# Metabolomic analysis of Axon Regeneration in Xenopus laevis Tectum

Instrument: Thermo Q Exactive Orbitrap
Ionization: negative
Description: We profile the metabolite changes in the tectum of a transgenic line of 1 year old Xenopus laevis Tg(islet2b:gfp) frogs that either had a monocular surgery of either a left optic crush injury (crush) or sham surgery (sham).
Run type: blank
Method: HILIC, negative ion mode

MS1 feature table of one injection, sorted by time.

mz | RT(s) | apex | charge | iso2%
265.7503 | 136 | 2.4e3 | - | -
311.9559 | 136 | 2.4e3 | - | -
183.9197 | 136 | 2.3e3 | - | -
156.8725 | 136 | 2.3e3 | - | -
212.8817 | 136 | 2.3e3 | - | -
348.0105 | 136 | 2.1e3 | - | -
148.9057 | 136 | 2.1e3 | - | -
179.8411 | 136 | 2.0e3 | - | -
359.1995 | 136 | 2.0e3 | - | -
472.0388 | 136 | 2.0e3 | - | -
163.9074 | 136 | 1.9e3 | - | -
425.2046 | 136 | 1.6e3 | - | -
308.7697 | 136 | 1.5e3 | - | -
244.8069 | 138 | 1.8e4 | - | -
246.8051 | 138 | 1.6e4 | - | -
172.0922 | 138 | 1.3e4 | 1 | 36
110.9989 | 138 | 8.5e3 | - | -
316.9482 | 138 | 7.5e3 | - | -
368.0843 | 138 | 6.5e3 | - | -
152.9247 | 138 | 6.4e3 | - | -
132.8705 | 138 | 5.9e3 | - | -
172.1475 | 138 | 5.8e3 | - | -
433.2364 | 138 | 4.7e3 | - | -
195.8153 | 138 | 4.5e3 | - | -
172.0266 | 138 | 4.4e3 | - | -
332.9225 | 138 | 3.7e3 | - | -
270.0654 | 138 | 3.5e3 | - | -
269.7464 | 138 | 3.3e3 | - | -
286.0898 | 138 | 3.3e3 | - | -
177.8441 | 138 | 3.2e3 | - | -
203.8441 | 138 | 3.2e3 | - | -
146.9651 | 138 | 3.2e3 | - | -
172.0747 | 138 | 3.1e3 | - | -
284.0811 | 138 | 2.9e3 | - | -
275.8244 | 138 | 2.7e3 | - | -
315.7343 | 138 | 2.7e3 | - | -
158.0715 | 138 | 2.7e3 | - | -
273.8275 | 138 | 2.5e3 | - | -
316.8014 | 138 | 2.4e3 | - | -
132.8513 | 138 | 2.4e3 | - | -
